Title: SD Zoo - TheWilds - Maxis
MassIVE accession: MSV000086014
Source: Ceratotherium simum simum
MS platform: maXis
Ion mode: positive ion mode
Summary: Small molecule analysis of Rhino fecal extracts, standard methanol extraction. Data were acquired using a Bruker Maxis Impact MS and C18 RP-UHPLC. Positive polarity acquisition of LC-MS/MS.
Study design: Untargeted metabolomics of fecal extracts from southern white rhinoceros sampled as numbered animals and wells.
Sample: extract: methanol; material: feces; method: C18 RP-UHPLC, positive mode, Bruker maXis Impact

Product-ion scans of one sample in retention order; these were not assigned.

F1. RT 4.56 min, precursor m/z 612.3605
{123.0444, 7}
{123.0837, 8}
{168.1039, 6}
{180.1041, 47}
{182.0809, 7}
{189.0485, 5}
{259.1792, 5}
{303.1702, 27}
{304.1752, 15}
{309.1722, 6}
{325.1523, 6}
{381.1907, 5}
{487.2826, 91}
{488.2820, 27}
{593.0276, 5}
{609.3837, 9}
{610.3224, 5}
{612.3649, 100}

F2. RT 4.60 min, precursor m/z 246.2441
{88.0766, 15}
{93.0723, 5}
{102.0960, 5}
{105.0716, 4}
{106.0878, 9}
{115.0027, 4}
{157.0151, 4}
{202.2175, 3}
{228.2347, 23}
{229.2351, 4}
{244.1988, 4}
{246.2446, 100}

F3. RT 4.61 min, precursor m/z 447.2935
{109.0672, 3}
{119.0863, 2}
{123.0827, 4}
{123.1194, 3}
{133.0666, 2}
{136.0633, 12}
{140.1489, 2}
{147.0430, 2}
{149.0262, 2}
{149.1292, 2}
{161.0998, 2}
{173.0945, 2}
{286.1879, 2}
{295.2231, 2}
{383.2416, 2}
{387.2739, 2}
{399.1485, 2}
{447.2948, 100}

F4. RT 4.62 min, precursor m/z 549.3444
{299.1763, 49}
{300.1844, 100}
{301.1873, 23}
{302.1896, 2}
{424.2614, 14}
{425.2677, 21}
{426.2727, 6}
{549.3422, 33}

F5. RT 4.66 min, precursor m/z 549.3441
{193.0833, 2}
{195.1007, 2}
{299.1767, 45}
{300.1848, 100}
{301.1894, 25}
{382.2487, 2}
{424.2594, 14}
{425.2672, 21}
{426.2802, 11}
{427.2788, 4}
{547.2742, 6}
{547.3322, 4}
{549.3461, 33}

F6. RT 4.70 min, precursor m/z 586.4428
{86.0970, 2}
{142.1239, 8}
{143.1279, 4}
{209.0824, 3}
{227.2129, 5}
{244.2388, 7}
{270.2206, 4}
{286.2499, 5}
{421.3442, 2}
{439.3534, 3}
{508.4124, 26}
{509.4189, 13}
{510.4251, 3}
{526.4217, 19}
{527.4234, 10}
{550.4268, 2}
{568.4337, 4}
{586.4429, 100}

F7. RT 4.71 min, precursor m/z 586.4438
{86.0990, 3}
{137.0578, 3}
{140.1457, 3}
{142.1248, 15}
{143.1273, 3}
{209.0841, 3}
{227.2125, 8}
{237.1101, 3}
{244.2378, 7}
{270.2198, 3}
{286.2473, 5}
{421.3393, 3}
{439.3587, 5}
{508.4136, 35}
{509.4151, 12}
{526.4217, 28}
{527.4311, 7}
{586.4433, 100}

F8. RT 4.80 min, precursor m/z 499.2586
{159.1173, 2}
{231.0911, 4}
{237.1120, 3}
{251.0970, 7}
{257.1102, 2}
{267.1223, 4}
{269.1071, 42}
{270.1112, 5}
{273.1076, 3}
{287.1178, 53}
{288.1210, 9}
{305.1281, 100}
{306.1306, 12}
{307.1289, 3}
{323.1375, 8}
{386.2679, 5}
{404.2817, 3}
{499.2588, 13}

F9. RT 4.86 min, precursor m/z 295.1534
{97.0687, 5}
{123.0797, 7}
{139.0799, 5}
{147.1207, 5}
{163.1134, 5}
{177.0256, 5}
{189.0486, 5}
{225.0746, 4}
{229.0781, 4}
{237.1118, 10}
{239.0618, 8}
{259.0667, 9}
{264.0503, 16}
{279.0741, 100}
{293.1418, 7}

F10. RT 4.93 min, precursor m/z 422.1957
{93.0720, 3}
{123.0438, 3}
{127.0763, 3}
{146.0615, 100}
{147.0644, 11}
{157.0685, 3}
{179.0667, 3}
{186.0565, 10}
{197.1017, 3}
{237.1056, 5}
{240.1212, 3}
{277.0876, 3}
{277.1430, 3}
{321.1806, 3}
{358.2094, 3}
{375.2662, 3}
{404.1930, 4}
{420.2145, 3}

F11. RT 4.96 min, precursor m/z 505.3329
{121.1028, 3}
{125.0620, 5}
{131.0855, 4}
{149.0974, 4}
{149.1321, 5}
{161.1374, 4}
{163.1501, 4}
{173.1353, 4}
{181.0197, 4}
{187.1110, 6}
{201.1615, 4}
{239.1782, 4}
{255.1198, 4}
{279.1200, 5}
{441.3111, 4}
{502.3116, 4}
{503.2986, 8}
{505.3356, 100}

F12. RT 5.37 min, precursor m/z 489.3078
{95.0868, 5}
{119.0868, 7}
{121.1039, 8}
{123.0826, 8}
{135.1181, 8}
{155.0747, 6}
{159.1180, 8}
{171.1172, 5}
{173.1371, 10}
{177.1641, 12}
{191.1499, 6}
{191.1797, 17}
{201.1664, 8}
{205.1235, 6}
{407.2921, 8}
{423.2880, 6}
{487.2550, 6}
{489.3054, 100}

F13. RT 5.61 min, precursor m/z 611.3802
{72.0832, 7}
{120.0811, 25}
{147.1164, 7}
{151.0795, 7}
{165.1017, 6}
{187.1503, 7}
{190.1608, 60}
{213.1284, 12}
{219.1496, 12}
{237.1091, 9}
{243.1338, 37}
{330.2034, 13}
{365.2444, 100}
{366.2477, 32}
{395.2345, 8}
{512.3165, 8}
{593.3691, 6}
{609.3264, 8}

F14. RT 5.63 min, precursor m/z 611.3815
{120.0816, 33}
{147.1186, 7}
{161.1361, 5}
{185.1361, 8}
{190.1600, 68}
{191.1643, 11}
{197.1292, 18}
{213.1286, 16}
{219.1505, 20}
{243.1354, 51}
{244.1358, 6}
{248.1670, 6}
{365.2451, 100}
{366.2465, 36}
{395.2357, 6}
{512.3162, 7}
{593.3693, 5}
{609.3387, 10}

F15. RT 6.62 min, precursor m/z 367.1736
{135.1166, 6}
{179.0688, 7}
{183.0639, 12}
{193.1282, 8}
{194.1337, 8}
{223.0965, 6}
{237.1085, 17}
{283.1187, 5}
{295.1525, 5}
{307.1553, 7}
{311.0534, 13}
{327.1793, 6}
{347.2601, 25}
{365.1923, 8}
{365.2704, 100}

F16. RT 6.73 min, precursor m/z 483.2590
{97.0643, 7}
{98.9845, 5}
{137.0977, 5}
{155.0117, 16}
{163.0751, 5}
{173.0209, 13}
{177.0947, 4}
{181.0853, 13}
{223.0941, 6}
{237.1094, 9}
{291.1579, 4}
{295.1528, 10}
{308.2990, 5}
{313.2760, 100}
{314.2780, 19}
{349.1567, 5}
{481.2446, 8}
{481.3365, 11}

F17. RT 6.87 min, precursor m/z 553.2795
{123.0431, 8}
{195.1017, 8}
{237.1128, 9}
{251.1270, 5}
{253.1056, 5}
{265.1440, 5}
{307.1498, 5}
{323.1415, 4}
{409.2260, 4}
{465.2345, 5}
{522.2399, 5}
{523.2727, 22}
{524.2673, 5}
{525.2859, 8}
{551.2654, 20}
{551.3350, 6}
{551.3678, 8}
{553.2829, 100}

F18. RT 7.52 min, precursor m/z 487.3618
{91.0564, 3}
{123.0426, 5}
{133.1020, 12}
{137.0597, 5}
{166.0564, 2}
{197.0779, 4}
{199.1524, 3}
{209.0762, 3}
{211.0961, 2}
{237.1123, 4}
{325.1193, 2}
{485.3306, 2}
{487.3611, 100}

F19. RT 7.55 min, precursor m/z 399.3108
{123.0421, 6}
{123.0829, 5}
{137.0603, 5}
{139.0732, 4}
{197.1188, 3}
{209.0779, 12}
{237.1142, 5}
{397.1863, 3}
{399.3094, 100}

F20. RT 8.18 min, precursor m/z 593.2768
{123.0420, 3}
{179.0709, 2}
{193.0835, 2}
{195.1012, 3}
{197.0803, 3}
{209.0809, 3}
{223.0946, 2}
{237.1119, 5}
{249.1091, 3}
{295.1514, 3}
{351.1739, 2}
{460.2253, 4}
{492.2468, 2}
{505.2267, 5}
{533.2593, 22}
{534.2567, 5}
{535.2601, 3}
{593.2758, 100}

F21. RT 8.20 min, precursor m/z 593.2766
{123.0433, 3}
{177.0865, 2}
{197.0785, 2}
{209.0793, 4}
{223.0957, 2}
{237.1121, 2}
{251.0918, 2}
{255.1183, 2}
{311.1471, 3}
{313.1542, 2}
{461.2325, 4}
{492.2486, 2}
{505.2243, 3}
{533.2589, 17}
{534.2566, 10}
{535.2787, 4}
{591.4101, 3}
{593.2773, 100}

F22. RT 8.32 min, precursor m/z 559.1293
{121.0627, 10}
{123.0427, 14}
{137.0551, 9}
{181.0884, 10}
{182.0915, 6}
{193.0838, 11}
{195.0996, 11}
{197.0810, 10}
{209.0785, 10}
{237.1115, 6}
{255.1209, 9}
{265.1026, 8}
{267.1197, 5}
{295.1518, 10}
{311.1512, 9}
{312.1470, 7}
{541.4263, 5}
{559.1312, 100}

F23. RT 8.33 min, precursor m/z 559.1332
{123.0426, 21}
{124.0477, 9}
{128.9576, 7}
{137.0579, 23}
{165.0528, 7}
{181.0861, 17}
{195.1005, 16}
{209.0780, 10}
{223.0986, 11}
{237.1078, 12}
{239.1299, 9}
{251.1239, 11}
{253.1073, 7}
{269.1419, 7}
{295.1525, 17}
{311.1471, 14}
{557.2953, 11}
{559.1313, 100}

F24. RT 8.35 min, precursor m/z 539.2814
{123.0424, 4}
{195.0971, 3}
{197.0806, 4}
{235.1285, 4}
{237.1110, 12}
{251.1296, 5}
{285.0135, 3}
{293.1389, 4}
{295.1498, 6}
{299.0656, 3}
{311.1426, 3}
{355.0689, 4}
{437.2689, 5}
{509.2949, 7}
{510.2923, 4}
{536.2757, 14}
{537.2865, 100}
{537.3723, 3}

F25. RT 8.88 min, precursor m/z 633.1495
{123.0447, 7}
{137.0576, 10}
{138.0657, 4}
{179.0674, 5}
{181.0839, 13}
{195.1002, 8}
{197.0802, 14}
{237.1120, 8}
{239.1279, 4}
{251.1227, 4}
{293.1334, 4}
{295.1523, 6}
{303.1241, 4}
{329.1584, 8}
{339.1394, 4}
{385.1804, 4}
{631.3198, 5}
{633.1490, 100}

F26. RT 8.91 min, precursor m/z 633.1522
{123.0423, 10}
{137.0564, 8}
{139.0776, 4}
{165.0512, 4}
{181.0844, 5}
{183.0689, 4}
{195.0992, 6}
{197.0817, 7}
{209.0800, 6}
{223.0652, 4}
{223.0941, 5}
{237.1089, 6}
{295.1513, 8}
{329.1588, 6}
{385.1939, 5}
{631.3126, 5}
{631.3748, 6}
{633.1497, 100}

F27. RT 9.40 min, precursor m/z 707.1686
{123.0438, 4}
{137.0563, 5}
{139.0778, 3}
{181.0810, 3}
{193.0872, 4}
{195.0987, 5}
{197.0795, 4}
{209.0772, 4}
{223.0658, 3}
{237.1089, 9}
{251.1249, 5}
{255.1239, 3}
{279.1242, 3}
{295.1582, 4}
{349.1620, 3}
{381.1896, 4}
{705.3856, 3}
{707.1688, 100}

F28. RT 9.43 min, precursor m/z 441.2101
{123.0427, 100}
{137.0599, 17}
{163.0740, 23}
{179.0690, 28}
{181.0853, 27}
{193.0844, 48}
{195.0995, 24}
{197.0787, 22}
{209.0808, 25}
{223.0937, 16}
{237.1119, 58}
{251.1256, 32}
{255.1228, 21}
{267.1199, 17}
{279.1240, 16}
{295.1558, 22}
{311.1431, 20}
{439.2290, 29}

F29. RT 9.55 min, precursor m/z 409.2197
{123.0426, 36}
{137.0577, 12}
{177.0908, 15}
{179.0693, 48}
{179.1047, 21}
{181.0831, 12}
{193.0851, 30}
{195.1011, 32}
{209.0801, 24}
{223.0937, 27}
{235.0936, 13}
{235.1319, 12}
{237.1094, 100}
{251.0888, 12}
{349.1637, 17}
{351.1790, 32}
{407.2039, 27}
{409.2165, 26}

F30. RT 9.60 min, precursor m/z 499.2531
{123.0424, 65}
{137.0587, 31}
{179.0687, 35}
{181.0842, 40}
{193.0863, 23}
{195.0994, 47}
{197.0782, 23}
{209.0796, 18}
{223.0936, 20}
{237.1103, 100}
{238.1140, 22}
{251.1257, 35}
{253.1037, 20}
{295.1525, 37}
{311.1441, 25}
{369.1873, 17}
{497.2724, 24}
{499.2516, 22}

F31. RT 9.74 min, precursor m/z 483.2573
{123.0427, 66}
{137.0612, 21}
{179.0677, 39}
{179.1076, 20}
{181.0841, 46}
{193.0867, 34}
{195.0993, 34}
{197.0808, 25}
{209.0806, 33}
{235.1326, 35}
{237.1094, 100}
{251.1255, 26}
{293.1400, 22}
{295.1508, 65}
{353.1963, 25}
{481.2505, 24}
{481.2744, 29}
{483.2526, 23}

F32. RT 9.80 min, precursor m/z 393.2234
{123.0436, 48}
{134.0970, 79}
{163.0742, 52}
{181.0856, 36}
{193.0833, 57}
{195.0989, 54}
{209.0763, 48}
{221.1176, 51}
{223.0957, 84}
{237.1080, 81}
{249.1124, 39}
{251.1206, 36}
{333.1705, 45}
{333.2035, 64}
{335.1841, 57}
{391.2042, 51}
{391.2385, 56}
{393.2200, 100}

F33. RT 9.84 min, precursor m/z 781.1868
{123.0405, 6}
{137.0593, 4}
{193.0833, 4}
{209.0804, 7}
{211.0926, 4}
{226.9565, 4}
{235.1321, 4}
{237.1094, 8}
{253.1051, 5}
{295.1523, 6}
{345.1538, 4}
{349.2003, 4}
{351.1787, 4}
{367.2117, 4}
{381.1848, 6}
{407.2089, 4}
{411.2021, 4}
{781.1852, 100}

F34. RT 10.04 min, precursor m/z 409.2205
{123.0421, 43}
{177.0897, 20}
{179.0689, 72}
{179.1028, 26}
{181.0833, 23}
{193.0853, 28}
{209.0795, 20}
{223.0948, 43}
{237.1102, 100}
{277.1417, 24}
{291.1593, 16}
{293.1363, 27}
{293.1683, 20}
{295.1541, 28}
{349.1629, 22}
{351.1803, 46}
{407.2041, 18}
{409.2218, 66}

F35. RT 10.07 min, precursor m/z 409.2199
{123.0431, 33}
{177.0897, 21}
{179.0689, 80}
{181.0852, 22}
{193.0839, 20}
{195.0987, 25}
{209.0792, 31}
{221.1173, 19}
{223.0937, 27}
{237.1102, 100}
{238.1130, 22}
{291.1566, 23}
{295.1533, 21}
{349.1700, 18}
{349.1984, 28}
{351.1776, 41}
{407.2003, 23}
{409.2168, 59}

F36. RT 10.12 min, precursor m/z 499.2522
{121.0639, 29}
{123.0426, 91}
{137.0586, 41}
{179.0702, 29}
{179.1058, 23}
{181.0857, 60}
{193.0848, 37}
{195.1010, 47}
{197.0801, 23}
{223.0973, 27}
{235.1289, 24}
{237.1096, 100}
{251.1265, 43}
{255.1201, 21}
{295.1543, 60}
{309.1662, 30}
{311.1467, 24}
{497.2765, 22}

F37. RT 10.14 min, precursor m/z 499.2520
{123.0429, 64}
{137.0584, 28}
{179.0692, 48}
{181.0841, 39}
{193.0823, 23}
{195.1010, 40}
{197.0793, 32}
{209.0780, 22}
{235.1308, 26}
{237.1109, 100}
{251.1275, 27}
{253.1060, 22}
{255.1201, 22}
{295.1530, 68}
{311.1445, 24}
{369.1876, 22}
{497.2666, 23}
{499.2479, 22}

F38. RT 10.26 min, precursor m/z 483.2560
{121.0629, 18}
{123.0424, 50}
{137.0582, 23}
{177.0911, 17}
{179.0687, 31}
{181.0839, 35}
{193.0838, 18}
{195.1008, 31}
{209.0788, 42}
{223.0954, 19}
{235.1323, 24}
{237.1102, 100}
{251.1283, 22}
{293.1372, 24}
{295.1532, 59}
{351.1789, 19}
{481.2437, 21}
{483.2562, 21}

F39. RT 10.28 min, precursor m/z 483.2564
{123.0432, 55}
{137.0588, 30}
{163.0730, 19}
{177.0883, 17}
{179.0691, 31}
{181.0847, 47}
{193.0859, 23}
{195.0989, 36}
{197.0783, 19}
{209.0802, 25}
{223.0950, 27}
{235.1322, 22}
{237.1096, 100}
{251.1271, 29}
{295.1521, 48}
{309.1715, 18}
{481.2408, 18}
{483.2570, 27}

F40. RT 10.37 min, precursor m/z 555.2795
{121.0630, 24}
{123.0423, 69}
{179.0701, 37}
{181.0845, 75}
{193.0837, 38}
{195.0996, 52}
{197.0811, 36}
{209.0788, 35}
{223.0977, 23}
{235.1314, 28}
{237.1106, 100}
{251.1259, 70}
{253.1081, 33}
{293.1387, 27}
{295.1537, 58}
{309.1687, 29}
{311.1454, 47}
{553.2982, 28}

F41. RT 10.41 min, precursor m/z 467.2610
{123.0418, 67}
{179.0688, 48}
{179.1052, 22}
{181.0851, 30}
{193.0844, 36}
{195.0988, 39}
{209.0794, 43}
{223.0955, 27}
{235.1320, 39}
{237.1107, 100}
{251.1268, 29}
{279.1214, 23}
{279.1572, 22}
{293.1369, 26}
{295.1545, 63}
{409.2225, 31}
{465.2504, 42}
{467.2641, 36}

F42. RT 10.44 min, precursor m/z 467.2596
{123.0442, 48}
{137.0582, 23}
{177.0904, 22}
{179.0676, 40}
{181.0858, 58}
{193.0863, 29}
{195.0995, 53}
{197.0784, 20}
{209.0804, 23}
{223.0962, 41}
{235.1302, 39}
{237.1109, 100}
{251.1255, 18}
{277.1395, 25}
{295.1519, 55}
{407.2065, 30}
{465.2439, 33}
{467.2645, 33}

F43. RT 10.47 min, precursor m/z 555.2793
{123.0426, 100}
{137.0582, 33}
{179.0714, 25}
{181.0856, 55}
{193.0850, 35}
{195.1017, 51}
{197.0801, 26}
{209.0802, 23}
{223.0948, 27}
{235.1298, 26}
{237.1106, 65}
{251.1291, 39}
{253.1071, 24}
{267.1195, 23}
{295.1523, 42}
{309.1656, 22}
{311.1465, 40}
{553.2972, 30}

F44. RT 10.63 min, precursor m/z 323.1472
{121.0633, 15}
{123.0435, 19}
{177.0922, 14}
{179.0661, 15}
{191.0696, 10}
{193.0861, 31}
{195.1017, 15}
{209.0778, 13}
{219.0985, 13}
{235.1314, 62}
{237.1113, 25}
{263.1251, 10}
{265.1064, 70}
{267.1199, 42}
{277.1406, 11}
{321.1331, 10}
{321.1680, 23}
{323.1472, 100}

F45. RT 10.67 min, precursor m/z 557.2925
{123.0428, 100}
{137.0583, 29}
{158.9661, 30}
{179.0661, 28}
{181.0831, 63}
{193.0861, 34}
{195.1004, 54}
{197.0794, 27}
{209.0777, 27}
{226.9510, 38}
{237.1103, 87}
{251.1250, 52}
{293.1386, 24}
{295.1530, 64}
{309.1682, 25}
{311.1458, 51}
{555.3184, 27}
{557.2913, 37}

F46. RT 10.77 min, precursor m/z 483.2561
{123.0423, 75}
{137.0575, 30}
{179.0681, 39}
{181.0834, 54}
{193.0849, 19}
{195.1005, 58}
{209.0789, 24}
{223.0963, 23}
{235.1318, 25}
{237.1111, 100}
{251.1264, 35}
{253.1435, 19}
{293.1363, 22}
{295.1525, 55}
{309.1676, 25}
{351.1790, 20}
{353.1947, 22}
{481.2455, 22}

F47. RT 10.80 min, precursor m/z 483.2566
{123.0418, 61}
{137.0589, 31}
{179.0682, 36}
{181.0844, 53}
{193.0837, 29}
{195.1001, 45}
{209.0809, 58}
{235.1303, 30}
{237.1111, 100}
{251.1254, 49}
{253.1082, 25}
{253.1412, 25}
{293.1378, 32}
{295.1529, 60}
{353.1952, 35}
{481.2411, 29}
{481.2760, 25}
{483.2561, 39}

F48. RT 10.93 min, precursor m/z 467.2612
{123.0437, 59}
{163.0738, 22}
{177.0899, 31}
{179.0691, 38}
{181.0848, 39}
{193.0866, 37}
{195.0989, 36}
{209.0775, 37}
{223.0943, 48}
{235.1316, 38}
{237.1106, 100}
{251.1278, 25}
{277.1429, 21}
{279.1582, 21}
{295.1514, 57}
{351.1779, 19}
{465.2450, 30}
{467.2607, 32}

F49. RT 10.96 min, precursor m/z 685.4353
{123.0427, 5}
{137.0581, 3}
{181.0840, 2}
{197.0791, 3}
{209.0804, 3}
{226.9525, 3}
{237.1117, 4}
{251.1278, 2}
{253.1053, 2}
{255.1220, 3}
{267.1218, 2}
{295.1539, 4}
{329.1606, 2}
{369.1879, 3}
{381.1884, 2}
{383.1690, 2}
{383.2001, 2}
{685.4370, 100}

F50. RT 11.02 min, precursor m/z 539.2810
{123.0427, 47}
{179.0687, 40}
{181.0852, 48}
{193.0845, 44}
{195.1017, 35}
{197.0803, 28}
{200.9533, 27}
{209.0790, 29}
{235.1307, 45}
{237.1114, 100}
{251.1269, 36}
{267.1204, 28}
{293.1383, 44}
{295.1519, 60}
{351.1781, 24}
{409.2171, 23}
{537.2628, 31}
{539.2837, 43}

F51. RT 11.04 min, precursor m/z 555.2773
{123.0425, 97}
{137.0591, 30}
{179.0693, 36}
{181.0851, 50}
{195.1008, 66}
{197.0794, 43}
{209.0809, 33}
{223.0930, 32}
{235.1290, 29}
{237.1104, 100}
{251.1270, 51}
{253.1062, 25}
{293.1336, 27}
{295.1529, 61}
{307.1530, 28}
{309.1700, 35}
{311.1506, 49}
{553.2889, 36}

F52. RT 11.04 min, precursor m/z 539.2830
{123.0422, 65}
{165.0528, 20}
{179.0676, 20}
{181.0853, 48}
{195.0989, 39}
{197.0801, 31}
{209.0759, 21}
{221.1152, 22}
{223.0945, 21}
{235.1316, 40}
{237.1094, 100}
{251.1293, 36}
{293.1367, 28}
{295.1532, 67}
{351.1769, 23}
{537.2571, 37}
{537.3068, 23}
{539.2904, 27}

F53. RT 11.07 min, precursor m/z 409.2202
{123.0437, 30}
{163.0744, 13}
{177.0899, 18}
{179.0696, 59}
{179.1050, 26}
{181.0864, 19}
{195.1001, 28}
{209.0798, 18}
{221.1179, 14}
{223.0952, 42}
{237.1106, 100}
{293.1383, 15}
{295.1508, 12}
{349.1597, 13}
{351.1798, 36}
{407.2055, 24}
{407.2397, 14}
{409.2167, 37}

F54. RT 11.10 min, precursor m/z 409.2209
{123.0430, 37}
{177.0899, 21}
{179.0689, 75}
{179.1060, 21}
{181.0843, 21}
{193.0855, 17}
{195.1010, 39}
{209.0797, 20}
{223.0954, 48}
{237.1101, 100}
{277.1410, 15}
{291.1589, 20}
{293.1362, 24}
{295.1560, 20}
{349.1675, 13}
{351.1779, 46}
{407.2080, 24}
{409.2212, 51}

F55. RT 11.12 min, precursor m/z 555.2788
{90.9781, 32}
{123.0429, 83}
{137.0586, 37}
{179.0700, 53}
{181.0840, 76}
{193.0841, 43}
{195.0999, 65}
{197.0801, 33}
{209.0803, 30}
{216.9222, 35}
{235.1327, 33}
{237.1108, 100}
{295.1535, 59}
{309.1669, 31}
{311.1482, 44}
{351.1778, 31}
{553.2894, 31}
{555.2807, 35}

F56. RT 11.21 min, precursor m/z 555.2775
{123.0437, 58}
{137.0578, 39}
{158.9651, 38}
{181.0856, 43}
{193.0820, 24}
{195.0997, 29}
{223.0966, 23}
{226.9524, 41}
{235.1333, 29}
{237.1129, 100}
{251.1276, 31}
{253.1425, 22}
{255.1186, 21}
{295.1542, 47}
{309.1691, 28}
{311.1473, 31}
{553.2675, 21}
{555.2790, 34}

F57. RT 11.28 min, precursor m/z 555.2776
{123.0437, 100}
{137.0596, 45}
{179.0674, 33}
{181.0853, 84}
{193.0850, 35}
{195.1010, 53}
{197.0794, 46}
{209.0797, 39}
{221.1159, 25}
{226.9516, 31}
{235.1322, 31}
{237.1120, 95}
{251.1267, 54}
{267.1220, 27}
{293.1732, 23}
{295.1522, 73}
{311.1462, 40}
{553.2971, 39}

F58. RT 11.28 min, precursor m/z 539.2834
{123.0436, 12}
{179.0683, 8}
{181.0854, 11}
{193.0845, 7}
{195.0998, 12}
{209.0793, 8}
{235.1322, 9}
{237.1104, 18}
{251.1271, 10}
{281.2950, 19}
{282.2800, 100}
{283.2834, 25}
{293.1385, 8}
{295.1527, 16}
{299.3076, 24}
{351.1786, 6}
{537.2719, 7}
{539.2767, 7}

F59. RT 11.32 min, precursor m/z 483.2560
{123.0420, 85}
{137.0588, 34}
{177.0898, 25}
{179.0690, 44}
{181.0854, 48}
{193.0852, 38}
{195.1004, 51}
{209.0796, 45}
{209.1184, 21}
{223.0954, 32}
{235.1324, 33}
{237.1109, 100}
{293.1370, 20}
{295.1528, 53}
{351.1771, 34}
{353.1946, 25}
{481.2383, 26}
{483.2616, 32}

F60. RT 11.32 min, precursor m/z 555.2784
{123.0420, 51}
{137.0592, 30}
{163.0747, 24}
{179.0686, 41}
{181.0853, 55}
{193.0863, 35}
{195.1006, 60}
{197.0787, 22}
{209.0801, 24}
{216.9239, 27}
{223.0955, 31}
{237.1104, 100}
{251.1264, 44}
{293.1355, 23}
{295.1533, 56}
{311.1483, 31}
{351.1817, 27}
{553.2921, 35}
